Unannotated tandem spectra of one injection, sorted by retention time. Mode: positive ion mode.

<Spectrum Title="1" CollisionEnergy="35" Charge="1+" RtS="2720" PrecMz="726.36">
<productMz>280.19 342.37 613.35 614.28 627.37 628.43 630.32 632.36 707.86 708.74</productMz>
<I>149 233 1000 677 266 443 218 170 222 198</I>
</Spectrum>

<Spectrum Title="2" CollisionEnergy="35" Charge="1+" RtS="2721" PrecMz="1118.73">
<productMz>504.52 782.26 876.09 948.89 955.62 961.79 962.77 1008.88 1091.65 1101.44</productMz>
<I>276 395 296 667 238 507 350 652 1000 679</I>
</Spectrum>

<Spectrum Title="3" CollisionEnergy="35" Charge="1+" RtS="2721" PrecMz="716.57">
<productMz>229.16 370.23 411.15 477.52 504.33 554.54 575.22 604.54 618.46 684.42</productMz>
<I>354 491 259 302 291 641 641 1000 258 812</I>
</Spectrum>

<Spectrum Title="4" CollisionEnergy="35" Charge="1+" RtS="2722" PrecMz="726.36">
<productMz>219.29 371.60 595.56 613.35 614.49 627.40 628.46 631.33 661.19 707.73</productMz>
<I>163 154 158 1000 943 352 150 269 210 565</I>
</Spectrum>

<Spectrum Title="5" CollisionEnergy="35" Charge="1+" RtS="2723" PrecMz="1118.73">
<productMz>339.55 651.41 688.58 729.50 749.32 764.24 833.55 1075.06 1090.60 1091.91</productMz>
<I>343 378 395 496 299 464 351 1000 458 413</I>
</Spectrum>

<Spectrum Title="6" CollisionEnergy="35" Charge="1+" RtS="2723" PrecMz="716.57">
<productMz>366.64 438.28 504.29 535.58 554.43 602.18 604.44 618.05 648.81 685.50</productMz>
<I>355 451 333 510 1000 346 892 365 480 418</I>
</Spectrum>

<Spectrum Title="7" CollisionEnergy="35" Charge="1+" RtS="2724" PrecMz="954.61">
<productMz>595.63 613.44 693.41 697.37 728.30 791.30 807.25 824.47 825.31 936.37</productMz>
<I>188 1000 84 109 94 152 143 106 208 385</I>
</Spectrum>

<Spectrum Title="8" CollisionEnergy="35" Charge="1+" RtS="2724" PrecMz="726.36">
<productMz>371.53 563.68 585.58 609.36 613.51 614.60 627.38 667.30 707.38 708.06</productMz>
<I>232 244 273 229 986 273 1000 246 258 314</I>
</Spectrum>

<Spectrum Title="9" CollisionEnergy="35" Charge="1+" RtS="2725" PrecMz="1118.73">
<productMz>654.23 782.73 848.36 880.64 890.83 908.34 1008.60 1076.13 1090.20 1091.55</productMz>
<I>507 657 617 671 711 810 715 543 716 1000</I>
</Spectrum>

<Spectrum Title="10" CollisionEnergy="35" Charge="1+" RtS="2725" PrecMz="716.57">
<productMz>215.37 311.31 407.00 428.98 439.44 554.46 604.63 618.31 698.32 699.21</productMz>
<I>390 313 233 312 391 825 1000 499 378 314</I>
</Spectrum>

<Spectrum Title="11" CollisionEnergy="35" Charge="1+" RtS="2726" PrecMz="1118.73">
<productMz>665.43 722.64 762.50 782.61 877.46 962.43 971.49 1008.68 1089.32 1091.89</productMz>
<I>454 460 309 308 467 789 284 469 586 1000</I>
</Spectrum>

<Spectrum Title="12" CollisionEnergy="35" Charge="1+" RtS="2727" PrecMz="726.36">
<productMz>317.52 535.55 606.31 613.42 614.62 627.55 628.56 631.80 703.88 707.53</productMz>
<I>100 81 96 1000 160 233 185 194 105 84</I>
</Spectrum>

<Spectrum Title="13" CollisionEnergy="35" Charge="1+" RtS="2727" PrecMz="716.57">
<productMz>341.03 429.32 465.19 554.43 604.63 618.50 646.71 686.53 698.16 699.28</productMz>
<I>161 156 137 1000 353 744 141 177 407 137</I>
</Spectrum>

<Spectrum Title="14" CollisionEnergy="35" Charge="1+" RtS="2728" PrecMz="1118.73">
<productMz>613.63 766.58 915.95 962.35 986.45 1008.66 1017.29 1090.67 1091.82 1101.63</productMz>
<I>370 261 324 404 342 401 384 262 1000 242</I>
</Spectrum>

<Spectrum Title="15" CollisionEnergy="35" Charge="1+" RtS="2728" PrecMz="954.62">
<productMz>308.16 503.32 613.33 789.92 791.37 792.44 807.21 825.52 842.25 935.97</productMz>
<I>93 127 1000 101 130 237 207 132 93 344</I>
</Spectrum>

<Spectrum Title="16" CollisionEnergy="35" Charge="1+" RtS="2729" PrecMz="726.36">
<productMz>320.36 490.41 609.44 613.56 614.51 627.52 628.38 631.52 635.94 707.83</productMz>
<I>191 196 278 1000 297 615 209 233 210 287</I>
</Spectrum>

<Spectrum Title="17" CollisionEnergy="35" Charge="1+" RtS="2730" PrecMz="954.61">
<productMz>284.10 331.62 467.30 585.14 595.53 613.36 643.59 659.43 807.28 936.26</productMz>
<I>119 140 127 143 197 1000 159 139 564 699</I>
</Spectrum>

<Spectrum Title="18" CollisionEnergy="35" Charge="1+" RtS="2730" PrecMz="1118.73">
<productMz>475.46 634.32 739.32 858.34 942.30 1020.60 1075.26 1088.63 1089.49 1091.58</productMz>
<I>292 335 581 367 275 266 694 1000 270 931</I>
</Spectrum>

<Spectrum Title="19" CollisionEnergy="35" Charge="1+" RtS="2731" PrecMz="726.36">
<productMz>593.80 596.63 613.40 614.31 614.91 627.41 628.22 631.71 652.81 707.34</productMz>
<I>143 141 1000 145 345 813 238 297 115 458</I>
</Spectrum>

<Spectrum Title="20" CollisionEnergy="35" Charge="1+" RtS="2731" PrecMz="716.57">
<productMz>281.27 352.57 422.54 492.57 554.54 575.56 604.39 618.23 698.52 716.36</productMz>
<I>326 266 399 340 1000 305 881 370 960 295</I>
</Spectrum>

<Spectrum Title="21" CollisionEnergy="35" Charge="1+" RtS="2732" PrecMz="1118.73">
<productMz>614.44 633.48 748.34 849.36 877.14 895.83 1008.43 1031.96 1075.71 1090.55</productMz>
<I>330 288 298 425 277 290 1000 771 542 378</I>
</Spectrum>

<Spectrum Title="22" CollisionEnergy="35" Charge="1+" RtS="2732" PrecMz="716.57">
<productMz>274.13 485.03 503.36 519.34 554.34 575.17 604.48 618.51 658.69 682.06</productMz>
<I>368 620 405 529 651 646 967 748 1000 457</I>
</Spectrum>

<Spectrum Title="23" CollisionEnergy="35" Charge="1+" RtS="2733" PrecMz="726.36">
<productMz>388.29 596.49 613.65 614.39 627.16 628.18 632.35 670.38 680.39 707.61</productMz>
<I>221 210 1000 253 578 741 211 172 179 309</I>
</Spectrum>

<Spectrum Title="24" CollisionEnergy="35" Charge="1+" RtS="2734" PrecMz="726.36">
<productMz>265.21 311.52 369.62 595.09 613.43 614.58 627.13 627.87 707.22 708.77</productMz>
<I>109 176 123 113 1000 204 573 351 285 117</I>
</Spectrum>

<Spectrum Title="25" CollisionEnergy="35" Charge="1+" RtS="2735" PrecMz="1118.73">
<productMz>631.32 722.04 722.77 962.88 973.54 1008.49 1013.72 1044.93 1089.82 1091.45</productMz>
<I>536 705 490 497 456 1000 308 356 627 588</I>
</Spectrum>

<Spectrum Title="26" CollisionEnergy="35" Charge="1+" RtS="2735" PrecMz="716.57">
<productMz>328.05 450.26 503.30 519.26 554.27 586.84 598.81 604.50 618.47 699.25</productMz>
<I>183 247 189 224 1000 245 188 372 194 320</I>
</Spectrum>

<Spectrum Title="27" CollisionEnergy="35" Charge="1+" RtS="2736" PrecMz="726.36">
<productMz>241.26 311.47 451.08 509.05 613.39 614.46 627.42 628.43 690.33 709.28</productMz>
<I>153 261 144 256 1000 545 373 165 255 210</I>
</Spectrum>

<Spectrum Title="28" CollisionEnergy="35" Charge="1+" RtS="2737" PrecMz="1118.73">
<productMz>634.42 835.56 877.75 895.72 926.58 948.65 962.66 1008.54 1091.08 1091.73</productMz>
<I>393 497 652 459 1000 574 715 814 578 473</I>
</Spectrum>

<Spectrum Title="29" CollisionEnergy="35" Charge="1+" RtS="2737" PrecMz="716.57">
<productMz>438.03 519.60 541.44 548.66 554.35 575.50 604.39 608.46 618.44 699.35</productMz>
<I>584 503 403 366 1000 347 539 341 639 424</I>
</Spectrum>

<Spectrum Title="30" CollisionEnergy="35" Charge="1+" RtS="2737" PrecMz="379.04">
<productMz>309.99 310.97</productMz>
<I>306 1000</I>
</Spectrum>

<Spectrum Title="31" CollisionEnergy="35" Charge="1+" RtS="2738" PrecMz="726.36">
<productMz>585.45 596.39 609.54 613.41 614.61 627.58 628.39 655.44 708.75 709.89</productMz>
<I>93 113 99 1000 152 188 96 106 115 136</I>
</Spectrum>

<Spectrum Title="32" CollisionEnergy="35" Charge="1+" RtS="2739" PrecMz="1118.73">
<productMz>586.03 638.54 706.64 877.44 890.05 892.58 1008.55 1044.56 1090.96 1091.91</productMz>
<I>531 410 496 860 427 744 1000 413 683 621</I>
</Spectrum>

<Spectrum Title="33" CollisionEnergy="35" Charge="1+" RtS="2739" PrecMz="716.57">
<productMz>248.46 359.16 431.43 476.51 503.12 504.46 519.34 554.33 575.30 604.57</productMz>
<I>172 198 240 161 248 256 1000 884 233 266</I>
</Spectrum>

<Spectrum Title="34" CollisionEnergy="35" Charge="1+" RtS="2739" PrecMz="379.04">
<productMz>310.02 310.97</productMz>
<I>396 1000</I>
</Spectrum>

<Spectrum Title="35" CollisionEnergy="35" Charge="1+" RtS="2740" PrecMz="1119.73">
<productMz>538.97 917.13 992.60 1005.72 1008.74 1034.49 1075.64 1089.51 1091.77 1092.74</productMz>
<I>347 209 240 269 326 251 1000 352 872 383</I>
</Spectrum>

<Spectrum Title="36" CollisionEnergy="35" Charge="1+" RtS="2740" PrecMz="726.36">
<productMz>371.23 470.71 612.33 613.37 614.61 623.61 627.42 628.64 707.71 708.56</productMz>
<I>127 110 150 1000 309 115 266 292 416 192</I>
</Spectrum>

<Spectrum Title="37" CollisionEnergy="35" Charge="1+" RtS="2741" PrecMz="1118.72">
<productMz>373.22 607.56 877.59 896.31 910.63 963.61 1008.41 1061.64 1090.70 1091.79</productMz>
<I>346 484 345 363 272 259 280 351 1000 803</I>
</Spectrum>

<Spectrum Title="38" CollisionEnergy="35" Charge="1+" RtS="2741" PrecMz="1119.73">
<productMz>668.70 782.58 783.32 878.60 946.67 962.25 1008.71 1089.85 1091.69 1092.36</productMz>
<I>258 286 183 351 182 182 308 410 1000 307</I>
</Spectrum>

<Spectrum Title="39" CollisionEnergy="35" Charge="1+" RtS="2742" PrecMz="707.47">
<productMz>519.46 541.55 559.65 577.36 593.83 595.46 609.47 613.45 689.63</productMz>
<I>40 23 28 45 21 1000 66 60 40</I>
</Spectrum>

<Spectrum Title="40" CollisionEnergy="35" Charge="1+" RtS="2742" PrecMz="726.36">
<productMz>371.33 583.35 595.76 596.43 613.39 614.50 627.24 628.16 707.33 708.12</productMz>
<I>142 125 125 159 1000 176 544 371 407 367</I>
</Spectrum>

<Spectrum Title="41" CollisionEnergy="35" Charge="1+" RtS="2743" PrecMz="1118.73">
<productMz>722.23 808.78 809.38 877.44 962.34 975.86 1023.51 1042.48 1090.83 1091.63</productMz>
<I>384 336 341 381 555 431 1000 310 373 499</I>
</Spectrum>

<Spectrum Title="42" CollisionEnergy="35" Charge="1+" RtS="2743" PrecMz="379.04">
<productMz>310.09 310.97</productMz>
<I>437 1000</I>
</Spectrum>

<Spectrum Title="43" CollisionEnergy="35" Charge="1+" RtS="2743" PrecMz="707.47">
<productMz>428.94 499.54 503.72 521.49 577.47 594.98 595.59 609.35 613.68 689.43</productMz>
<I>35 53 52 73 70 165 1000 97 144 75</I>
</Spectrum>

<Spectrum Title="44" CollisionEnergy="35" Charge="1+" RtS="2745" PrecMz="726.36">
<productMz>341.08 613.49 614.25 627.41 628.24 632.00 634.47 654.38 707.49 709.51</productMz>
<I>152 585 316 1000 109 165 106 113 373 104</I>
</Spectrum>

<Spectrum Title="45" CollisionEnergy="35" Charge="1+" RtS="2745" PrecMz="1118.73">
<productMz>833.58 846.37 877.07 909.57 962.15 962.84 1006.63 1034.39 1075.79 1089.57</productMz>
<I>167 161 666 286 1000 160 308 248 691 571</I>
</Spectrum>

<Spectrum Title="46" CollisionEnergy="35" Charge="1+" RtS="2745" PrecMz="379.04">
<productMz>309.99 310.97</productMz>
<I>331 1000</I>
</Spectrum>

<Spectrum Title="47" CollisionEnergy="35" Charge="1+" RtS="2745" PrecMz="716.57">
<productMz>271.21 459.49 503.33 519.40 554.65 588.56 604.27 618.38 684.35 699.00</productMz>
<I>97 99 361 400 1000 146 667 211 101 114</I>
</Spectrum>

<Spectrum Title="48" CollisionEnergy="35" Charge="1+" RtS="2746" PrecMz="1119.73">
<productMz>338.56 754.41 763.51 764.32 765.68 877.46 880.78 957.43 1008.58 1091.80</productMz>
<I>293 280 487 288 277 482 356 273 1000 841</I>
</Spectrum>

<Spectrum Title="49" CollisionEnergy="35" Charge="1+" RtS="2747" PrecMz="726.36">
<productMz>275.44 311.29 371.45 596.43 613.30 614.45 627.47 628.40 655.35 708.74</productMz>
<I>193 193 380 329 697 744 1000 265 292 340</I>
</Spectrum>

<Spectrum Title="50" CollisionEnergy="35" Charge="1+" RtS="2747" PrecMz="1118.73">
<productMz>602.05 832.90 877.35 944.90 962.34 1006.46 1008.95 1019.49 1035.05 1091.83</productMz>
<I>312 313 248 328 766 548 654 254 258 1000</I>
</Spectrum>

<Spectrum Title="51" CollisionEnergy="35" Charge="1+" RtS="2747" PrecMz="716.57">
<productMz>392.68 429.13 439.18 519.47 536.59 554.29 618.40 666.86 668.21 698.44</productMz>
<I>282 973 900 202 298 1000 524 244 302 625</I>
</Spectrum>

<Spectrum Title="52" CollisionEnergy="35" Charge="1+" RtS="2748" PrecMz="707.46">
<productMz>277.32 299.67 503.46 521.50 539.60 577.79 595.44 609.39 613.62 689.53</productMz>
<I>61 49 95 68 67 70 1000 119 115 87</I>
</Spectrum>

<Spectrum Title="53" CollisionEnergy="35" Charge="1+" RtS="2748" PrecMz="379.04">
<productMz>310.15 311.02</productMz>
<I>468 1000</I>
</Spectrum>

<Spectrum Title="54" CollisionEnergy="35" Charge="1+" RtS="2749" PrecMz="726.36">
<productMz>313.79 596.43 613.27 627.49 628.56 631.43 683.41 689.89 707.50 708.57</productMz>
<I>303 365 688 526 412 533 241 204 1000 231</I>
</Spectrum>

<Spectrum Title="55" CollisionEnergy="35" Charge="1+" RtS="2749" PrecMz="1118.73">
<productMz>582.18 796.72 829.51 863.96 896.79 913.50 1007.67 1088.89 1091.21 1091.86</productMz>
<I>547 330 585 396 1000 584 343 384 638 446</I>
</Spectrum>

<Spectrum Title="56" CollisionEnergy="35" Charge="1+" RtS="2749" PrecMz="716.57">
<productMz>239.13 439.29 503.58 519.12 554.42 575.48 597.62 604.26 618.57 632.15</productMz>
<I>310 457 264 333 711 384 438 1000 706 304</I>
</Spectrum>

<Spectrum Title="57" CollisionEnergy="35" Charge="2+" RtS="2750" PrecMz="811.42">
<productMz>666.12 680.16 681.07 722.67 736.62 737.38 788.19 1065.48 1164.57 1165.60</productMz>
<I>163 540 76 138 1000 185 176 66 160 155</I>
</Spectrum>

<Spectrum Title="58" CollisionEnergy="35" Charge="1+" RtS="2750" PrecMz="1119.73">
<productMz>722.47 877.36 916.03 949.07 964.88 1008.73 1075.64 1076.91 1091.47 1101.74</productMz>
<I>322 651 421 548 326 1000 287 349 595 330</I>
</Spectrum>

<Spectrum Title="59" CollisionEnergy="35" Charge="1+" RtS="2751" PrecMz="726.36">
<productMz>461.21 469.51 523.31 596.53 613.56 614.40 627.48 636.44 637.49 682.45</productMz>
<I>378 239 315 375 1000 296 882 344 434 265</I>
</Spectrum>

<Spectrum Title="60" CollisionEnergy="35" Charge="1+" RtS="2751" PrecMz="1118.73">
<productMz>895.32 902.44 918.93 920.68 949.06 959.44 962.48 1048.82 1061.78 1089.91</productMz>
<I>597 840 551 759 1000 718 939 493 504 548</I>
</Spectrum>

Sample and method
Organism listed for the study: Brassica oleracea var. capitata
Mass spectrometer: LTQ-FT (Thermo Fisher Scientific)
Sample: organism: Brassica oleracea var. capitata; treatment: 6t compost; tissue: leaf; cultivar: YR Seisyun
Study: Effect of compost for cabbage metabolites
